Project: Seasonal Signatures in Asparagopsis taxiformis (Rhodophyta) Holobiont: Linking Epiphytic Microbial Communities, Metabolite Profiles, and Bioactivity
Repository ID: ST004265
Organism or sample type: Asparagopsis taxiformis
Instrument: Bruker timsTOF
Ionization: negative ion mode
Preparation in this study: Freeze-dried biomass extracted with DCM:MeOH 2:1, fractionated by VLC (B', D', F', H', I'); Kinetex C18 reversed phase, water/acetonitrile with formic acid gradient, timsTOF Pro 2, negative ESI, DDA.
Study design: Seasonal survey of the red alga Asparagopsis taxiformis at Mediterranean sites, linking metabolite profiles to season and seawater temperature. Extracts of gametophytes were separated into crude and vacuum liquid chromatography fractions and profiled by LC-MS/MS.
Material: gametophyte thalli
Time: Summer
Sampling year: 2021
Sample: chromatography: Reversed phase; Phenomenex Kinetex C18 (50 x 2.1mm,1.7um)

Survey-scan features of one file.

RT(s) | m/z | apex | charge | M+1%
310 | 124.9242 | 2.1e3 | - | -
311 | 299.0443 | 2.4e3 | - | -
311 | 157.1233 | 2.2e3 | - | -
311 | 312.8222 | 1.2e3 | - | -
314 | 242.8298 | 1.4e3 | - | -
314 | 436.8045 | 1.2e3 | - | -
316 | 377.6719 | 1.3e3 | - | -
319 | 142.9170 | 2.1e3 | - | -
319 | 310.7570 | 1.7e3 | - | -
319 | 348.7351 | 1.4e3 | - | -
319 | 346.7374 | 1.4e3 | - | -
319 | 392.6813 | 1.2e3 | - | -
320 | 530.7421 | 2.4e3 | - | -
320 | 342.9828 | 1.5e3 | - | -
321 | 528.7438 | 2.6e3 | - | -
321 | 606.4832 | 2.2e3 | - | -
321 | 301.0518 | 1.8e3 | - | -
321 | 414.6376 | 1.5e3 | - | -
323 | 221.0668 | 3.2e3 | - | -
323 | 416.6794 | 2.6e3 | - | -
323 | 390.6833 | 2.1e3 | - | -
324 | 428.6627 | 3.3e3 | - | -
324 | 470.6551 | 2.0e3 | - | -
324 | 472.6520 | 1.7e3 | - | -
324 | 308.7589 | 1.7e3 | - | -
324 | 422.6714 | 1.4e3 | - | -
326 | 498.1258 | 3.1e3 | - | -
326 | 500.1238 | 3.0e3 | - | -
326 | 420.6750 | 2.8e3 | - | -
326 | 432.6931 | 2.2e3 | - | -
326 | 440.1816 | 2.2e3 | - | -
327 | 434.6907 | 1.7e3 | - | -
330 | 373.1015 | 3.1e3 | - | -
330 | 395.0834 | 2.8e3 | - | -
330 | 397.0811 | 2.6e3 | - | -
330 | 355.1508 | 2.5e3 | - | -
330 | 526.7829 | 2.4e3 | - | -
330 | 528.7800 | 2.4e3 | - | -
334 | 430.6951 | 1.4e3 | - | -
335 | 224.8758 | 1.9e3 | - | -
335 | 464.8483 | 1.6e3 | - | -
337 | 398.8095 | 2.0e3 | - | -
337 | 252.7514 | 1.5e3 | - | -
337 | 538.6958 | 1.4e3 | - | -
337 | 250.7535 | 1.2e3 | - | -
338 | 586.6416 | 2.8e3 | - | -
338 | 579.6523 | 1.6e3 | - | -
338 | 328.8805 | 1.3e3 | - | -
339 | 242.8299 | 3.2e3 | - | -
339 | 246.8260 | 2.8e3 | - | -
341 | 396.8114 | 1.9e3 | - | -
342 | 578.6503 | 1.7e3 | - | -
343 | 239.1290 | 3.4e3 | - | -
343 | 621.6021 | 1.2e3 | - | -
343 | 312.8222 | 1.2e3 | - | -
344 | 161.1004 | 2.0e3 | - | -
344 | 510.7329 | 1.9e3 | - | -
344 | 332.8377 | 1.6e3 | - | -
344 | 438.8016 | 1.2e3 | - | -
345 | 512.7317 | 2.9e3 | - | -
345 | 164.8990 | 2.0e3 | - | -
346 | 451.7496 | 2.7e3 | - | -
346 | 162.9010 | 2.3e3 | - | -
350 | 614.6627 | 2.5e3 | - | -
350 | 330.8399 | 1.9e3 | - | -
354 | 560.7030 | 2.9e3 | - | -
355 | 564.6992 | 2.8e3 | - | -
359 | 518.0917 | 2.8e3 | - | -
359 | 138.9405 | 1.8e3 | - | -
359 | 184.9678 | 1.1e3 | - | -
361 | 542.7596 | 3.1e3 | - | -
361 | 520.0896 | 3.1e3 | - | -
361 | 544.7587 | 3.1e3 | - | -
361 | 239.1289 | 2.9e3 | - | -
361 | 626.0205 | 2.0e3 | - | -
362 | 608.6034 | 2.2e3 | - | -
362 | 658.5588 | 2.2e3 | - | -
362 | 124.9244 | 2.0e3 | - | -
363 | 664.5520 | 3.2e3 | - | -
363 | 614.5977 | 2.2e3 | - | -
363 | 255.1599 | 2.0e3 | - | -
363 | 126.9218 | 1.7e3 | - | -
365 | 244.9058 | 2.1e3 | - | -
365 | 166.9572 | 1.4e3 | - | -
367 | 209.1546 | 1.8e3 | - | -
368 | 700.5095 | 2.4e3 | - | -
369 | 299.1627 | 1.5e3 | - | -
370 | 257.1755 | 1.7e3 | - | -
371 | 241.2171 | 2.2e3 | - | -
374 | 242.8300 | 1.4e3 | - | -
376 | 328.9041 | 2.3e3 | - | -
376 | 144.9645 | 1.6e3 | - | -
377 | 352.2127 | 3.2e3 | - | -
377 | 324.9079 | 2.5e3 | - | -
377 | 250.7533 | 1.7e3 | - | -
378 | 506.8317 | 1.6e3 | - | -
378 | 376.9063 | 1.3e3 | - | -
378 | 312.8229 | 1.2e3 | - | -
378 | 246.9424 | 1.1e3 | - | -
379 | 628.4927 | 2.5e3 | - | -
379 | 524.7490 | 2.3e3 | - | -
379 | 620.5005 | 2.3e3 | - | -
379 | 642.6090 | 1.9e3 | - | -
379 | 640.6116 | 1.8e3 | - | -
380 | 310.9351 | 1.1e3 | - | -
381 | 239.0595 | 3.0e3 | - | -
381 | 440.8601 | 2.7e3 | - | -
381 | 350.8699 | 1.9e3 | - | -
382 | 204.9131 | 2.7e3 | - | -
383 | 690.5093 | 2.6e3 | - | -
383 | 692.5073 | 1.9e3 | - | -
383 | 184.9676 | 1.2e3 | - | -
384 | 688.5118 | 2.3e3 | - | -
384 | 416.8412 | 1.5e3 | - | -
385 | 310.8775 | 2.1e3 | - | -
390 | 276.7986 | 2.0e3 | - | -
390 | 332.8378 | 1.7e3 | - | -
390 | 142.9171 | 1.6e3 | - | -
391 | 228.8130 | 3.1e3 | - | -
391 | 271.2278 | 2.0e3 | - | -
391 | 290.8474 | 1.9e3 | - | -
391 | 292.8454 | 1.7e3 | - | -
391 | 354.9011 | 1.6e3 | - | -
391 | 140.9192 | 1.4e3 | - | -
392 | 290.7661 | 2.0e3 | - | -
392 | 224.8755 | 1.8e3 | - | -
392 | 252.7515 | 1.6e3 | - | -
392 | 313.2377 | 1.4e3 | - | -
394 | 296.7599 | 1.9e3 | - | -
394 | 226.8734 | 1.4e3 | - | -
395 | 284.7413 | 2.9e3 | - | -
395 | 436.6891 | 2.4e3 | - | -
396 | 442.7129 | 2.8e3 | - | -
396 | 428.6970 | 2.5e3 | - | -
396 | 459.8217 | 2.4e3 | - | -
396 | 206.8310 | 2.3e3 | - | -
396 | 461.8195 | 2.0e3 | - | -
398 | 328.9212 | 3.2e3 | - | -
398 | 208.8289 | 2.0e3 | - | -
398 | 326.9235 | 1.8e3 | - | -
399 | 700.4090 | 2.8e3 | - | -
399 | 145.0505 | 2.7e3 | - | -
399 | 706.4026 | 2.7e3 | - | -
399 | 330.9191 | 1.9e3 | - | -
400 | 247.1375 | 3.2e3 | - | -
400 | 586.5166 | 3.2e3 | - | -
400 | 584.5196 | 2.8e3 | - | -
400 | 588.5146 | 2.4e3 | - | -
400 | 346.7566 | 1.9e3 | - | -
400 | 632.5052 | 1.5e3 | - | -
400 | 634.5032 | 1.5e3 | - | -
402 | 426.6647 | 3.1e3 | - | -
402 | 271.1911 | 2.3e3 | - | -
402 | 344.7588 | 1.8e3 | - | -
403 | 297.1526 | 2.8e3 | - | -
403 | 286.8904 | 1.6e3 | - | -
405 | 276.7988 | 1.7e3 | - | -
407 | 514.6810 | 2.6e3 | - | -
407 | 510.6850 | 2.4e3 | - | -
409 | 395.2434 | 3.3e3 | - | -
409 | 317.2151 | 2.9e3 | - | -
409 | 256.8459 | 2.3e3 | - | -
409 | 260.8413 | 2.3e3 | - | -
409 | 269.2120 | 1.5e3 | - | -
409 | 358.9150 | 1.2e3 | - | -
411 | 356.9164 | 2.4e3 | - | -
411 | 413.1106 | 1.9e3 | - | -
412 | 223.1345 | 1.6e3 | - | -
412 | 246.8255 | 1.4e3 | - | -
413 | 416.8411 | 1.4e3 | - | -
413 | 212.8375 | 1.2e3 | - | -
414 | 246.8980 | 2.0e3 | - | -
414 | 119.0350 | 1.9e3 | - | -
414 | 241.2173 | 1.8e3 | - | -
414 | 270.9426 | 1.4e3 | - | -
416 | 332.7274 | 2.4e3 | - | -
417 | 466.6467 | 2.9e3 | - | -
417 | 468.6449 | 1.4e3 | - | -
418 | 424.6673 | 2.9e3 | - | -
418 | 748.4889 | 2.9e3 | - | -
418 | 750.4869 | 2.5e3 | - | -
418 | 286.8907 | 1.4e3 | - | -
418 | 464.6489 | 1.4e3 | - | -
418 | 426.6643 | 1.3e3 | - | -
419 | 334.7258 | 2.4e3 | - | -
420 | 162.9599 | 2.6e3 | - | -
421 | 309.1740 | 3.2e3 | - | -
421 | 352.8625 | 1.6e3 | - | -
421 | 181.1342 | 1.3e3 | - | -
424 | 311.2221 | 2.6e3 | - | -
425 | 292.8452 | 1.8e3 | - | -
425 | 421.6617 | 1.6e3 | - | -
426 | 423.6597 | 2.0e3 | - | -
426 | 358.7379 | 1.6e3 | - | -
426 | 360.7351 | 1.3e3 | - | -
427 | 140.9191 | 2.7e3 | - | -
427 | 489.1892 | 2.5e3 | - | -
427 | 487.1908 | 2.0e3 | - | -
428 | 269.2119 | 2.6e3 | - | -
429 | 252.7514 | 3.1e3 | - | -
